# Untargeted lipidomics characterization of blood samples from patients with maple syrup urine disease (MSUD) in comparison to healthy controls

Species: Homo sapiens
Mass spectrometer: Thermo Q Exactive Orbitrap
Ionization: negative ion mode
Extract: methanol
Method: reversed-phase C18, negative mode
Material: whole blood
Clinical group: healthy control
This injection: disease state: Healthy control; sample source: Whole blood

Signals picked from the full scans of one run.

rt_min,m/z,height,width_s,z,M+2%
4.72,447.2715,1.2e4,2,-,-
4.72,160.9786,1.1e4,5,-,-
4.73,283.0290,1.7e5,3,1,15
4.73,299.0067,1.6e5,4,1,-
4.73,236.9923,1.1e5,4,1,16
4.73,381.0099,7.3e4,3,-,-
4.73,398.9825,6.4e4,3,-,-
4.73,365.0322,5.6e4,3,-,-
4.73,318.9745,3.5e4,3,-,-
4.73,211.0584,3.0e4,7,-,-
4.73,463.0128,3.0e4,3,-,-
4.73,280.9787,3.0e4,3,-,-
4.73,157.0348,3.0e4,4,-,-
4.73,480.9857,2.9e4,2,-,-
4.73,447.0356,2.9e4,2,-,-
4.73,400.9774,2.4e4,2,-,-
4.73,400.9984,2.3e4,2,-,-
4.73,475.1752,2.1e4,3,-,-
4.73,399.9799,1.9e4,2,-,-
4.73,198.9751,1.8e4,3,-,-
4.73,320.9720,1.8e4,2,-,-
4.73,378.9567,1.7e4,3,-,-
4.73,343.0378,1.5e4,2,-,-
4.73,209.0794,1.2e4,2,-,-
4.73,190.9855,1.2e4,3,-,-
4.74,387.0269,1.6e5,4,1,-
4.74,316.9793,1.1e5,4,-,-
4.74,143.9904,7.2e4,4,-,-
4.74,171.0267,7.2e4,4,-,-
4.74,172.9572,3.4e4,3,-,-
4.74,362.9825,3.1e4,3,-,-
4.74,215.0048,2.7e4,2,-,-
4.74,419.2403,1.4e4,4,-,-
4.74,444.9861,1.3e4,3,-,-
4.74,955.7104,1.2e4,3,-,-
4.74,482.9818,1.2e4,2,-,-
4.74,240.9787,1.1e4,2,-,-
4.75,223.0200,2.6e5,4,1,-
4.75,305.0236,2.3e5,4,1,-
4.75,137.0264,5.4e4,4,-,-
4.75,320.9973,5.1e4,15,-,-
4.75,305.0600,5.0e4,2,-,-
4.75,345.0161,4.6e4,3,-,-
4.75,181.0087,3.8e4,2,-,-
4.75,325.0171,3.8e4,2,-,-
4.75,263.0129,3.7e4,3,-,-
4.75,127.0001,2.9e4,3,-,-
4.75,347.0036,2.6e4,9,-,-
4.75,176.9832,2.6e4,2,-,-
4.75,260.8740,2.4e4,2,-,-
4.75,161.0097,2.3e4,2,-,-
4.75,298.9227,2.3e4,2,-,-
4.75,154.9464,2.2e4,3,-,-
4.75,427.0193,2.2e4,2,-,-
4.75,387.0632,2.0e4,3,-,-
4.75,306.0770,1.9e4,4,-,-
4.75,345.0526,1.8e4,2,-,-
4.75,369.9833,1.7e4,3,-,-
4.75,779.5800,1.6e4,6,1,-
4.75,167.0315,1.3e4,2,-,-
4.75,777.5641,1.1e4,4,-,-
4.75,200.9447,1.3e5,2,-,-
4.75,282.9485,6.7e4,2,-,-
4.75,330.2922,4.8e4,5,-,-
4.75,348.0012,4.8e4,5,-,-
4.75,238.8917,4.5e4,3,-,-
4.75,178.9625,2.7e4,2,-,-
4.75,321.0340,2.4e4,3,-,-
4.75,752.5574,1.9e4,8,-,-
4.75,364.9517,1.9e4,2,-,-
4.75,774.5451,1.3e4,5,-,-
4.75,765.5275,1.0e4,5,-,-
4.76,145.0496,6.9e4,10,-,-
4.76,161.0994,6.4e4,5,-,-
4.76,722.5138,2.0e4,7,-,-
4.76,728.5611,1.8e4,8,-,-
4.76,142.9430,1.2e4,5,-,-
4.76,869.6755,8.3e3,3,-,-
4.77,740.5248,1.9e4,7,-,-
4.77,247.0825,1.5e4,8,-,-
4.77,819.5959,1.5e4,4,-,-
4.77,303.1091,9.8e3,4,-,-
4.77,203.0920,5.1e4,6,-,-
4.77,219.0871,2.2e4,45,-,-
4.77,161.0810,1.5e4,7,-,-
4.78,165.0184,5.3e4,6,-,-
4.78,198.8966,3.9e4,4,-,-
4.78,174.9332,3.3e4,6,-,-
4.78,129.0181,3.3e4,6,-,-
4.78,196.9009,3.0e4,5,-,-
4.78,203.0556,1.9e4,8,-,-
4.78,217.0714,1.8e4,4,-,-
4.78,189.0398,1.4e4,5,-,-
4.78,205.0714,1.2e4,4,-,-
4.78,247.1189,1.2e4,4,-,-
4.78,371.2444,1.1e4,6,-,-
4.78,257.9391,7.0e3,2,-,-
4.79,482.2549,1.6e5,5,2,-
4.79,276.8748,3.9e4,3,-,-
4.79,131.0337,3.0e4,14,-,-
4.79,255.2468,1.9e4,2,-,-
4.79,200.8923,1.8e4,4,-,-
4.79,767.5434,1.7e4,9,1,-
4.79,1366.1420,1.6e4,3,-,-
4.79,139.0220,1.6e4,5,-,-
4.79,700.5295,1.6e4,5,-,-
4.79,457.2464,1.3e4,4,-,-
4.79,1138.1169,1.1e4,3,-,-
4.79,283.2803,8.2e3,2,-,-
4.79,201.9279,6.9e3,10,-,-
4.79,965.5174,3.5e4,5,1,-
4.79,470.2548,2.8e4,5,2,-
4.79,471.2624,2.6e4,5,1,-
4.79,738.5094,2.1e4,7,1,-
4.79,496.2706,2.0e4,5,2,-
4.79,764.5246,1.9e4,8,-,-
4.79,468.2394,1.8e4,3,-,-
4.79,714.5085,1.4e4,5,1,-
4.79,745.5591,1.2e4,9,-,-
4.79,199.0607,1.2e4,6,-,-
4.79,741.5281,9.7e3,3,-,-
4.79,283.1919,9.5e3,3,-,-
4.79,344.9585,9.4e3,7,-,-
4.79,248.0802,9.0e3,6,-,-
4.79,344.9951,8.2e3,4,-,-
4.80,1397.8889,2.1e4,7,1,47
4.80,247.0176,2.1e4,11,-,-
4.80,456.2393,1.7e4,4,2,-
4.80,329.0211,1.7e4,7,-,-
4.80,469.2464,1.5e4,4,-,-
4.80,762.5067,1.0e4,3,-,-
4.80,314.0787,8.9e3,6,-,-
4.80,700.5008,8.1e3,5,-,-
4.80,426.9617,6.5e3,4,-,-
4.81,484.2664,1.1e4,6,-,-
4.81,315.2543,9.8e3,12,-,-
4.81,481.7489,9.6e3,3,-,-
4.81,191.0554,8.8e3,11,-,-
4.81,380.2576,8.2e3,2,-,-
4.81,251.2017,8.2e3,12,-,-
4.81,522.2380,3.1e4,5,2,-
4.81,673.4822,2.3e4,6,-,-
4.81,885.5506,1.8e4,6,1,-
4.81,1395.8724,1.2e4,4,1,-
4.81,701.5116,1.1e4,6,-,-
4.81,378.2419,9.9e3,8,-,-
4.81,352.9823,9.7e3,6,-,-
4.81,824.5456,9.0e3,3,-,-
4.81,492.9913,8.7e3,5,-,-
4.81,305.2400,8.3e3,11,-,-
4.82,788.5460,1.0e5,6,1,16
4.82,836.5449,8.2e4,6,1,-
4.82,838.5605,5.4e4,7,1,-
4.82,671.4669,1.8e4,9,1,-
4.82,699.4974,1.6e4,7,-,-
4.82,410.9876,1.3e4,11,-,-
4.82,411.0242,1.3e4,9,-,-
4.82,695.4664,1.0e4,4,-,-
4.82,376.9070,9.7e3,9,-,-
4.82,163.0755,8.9e3,7,-,-
4.82,697.4826,8.6e3,5,-,-
4.82,1370.8613,7.5e3,2,-,-
4.82,211.1700,6.8e3,7,-,-
4.83,786.5311,3.5e4,6,1,-
4.83,808.5143,2.7e4,6,1,-
4.83,832.5130,2.3e4,6,1,-
4.83,255.2469,2.1e4,3,-,-
4.83,141.0211,1.3e4,10,-,-
4.83,762.5339,1.3e4,3,-,-
4.83,283.2806,9.1e3,4,-,-
4.83,313.2389,8.5e3,12,-,-
4.83,261.1345,7.6e3,5,-,-
4.83,255.1603,6.6e3,3,-,-
4.84,834.5302,9.7e4,6,1,-
4.84,178.0502,7.9e3,11,-,-
4.84,141.0546,6.6e3,7,-,-
4.85,141.0214,1.2e4,6,-,-
4.85,255.2151,9.7e3,6,-,-
4.85,305.0692,9.1e3,11,-,-
4.85,136.0473,5.6e3,5,-,-
4.86,247.0541,8.6e3,8,-,-
4.86,197.0482,6.6e3,3,-,-
4.87,177.0913,7.4e3,4,-,-
4.87,162.0187,6.8e3,8,-,-
4.87,331.2648,1.9e4,9,-,-
4.87,270.9789,9.2e3,8,-,-
4.87,278.2210,9.0e3,10,-,-
4.87,360.9710,8.3e3,5,-,-
4.87,158.0894,6.3e3,6,-,-
4.87,200.9542,5.5e3,4,-,-
4.88,279.2490,6.0e3,5,-,-
4.89,183.1383,8.0e3,11,-,-
4.89,400.8682,5.8e3,3,-,-
4.90,260.9758,5.8e3,3,-,-
4.90,134.8961,4.9e3,2,-,-
4.91,205.0066,5.2e3,5,-,-
4.92,180.8588,8.0e3,6,-,-
4.92,144.0736,6.3e3,8,-,-
4.93,180.0658,7.4e3,8,-,-
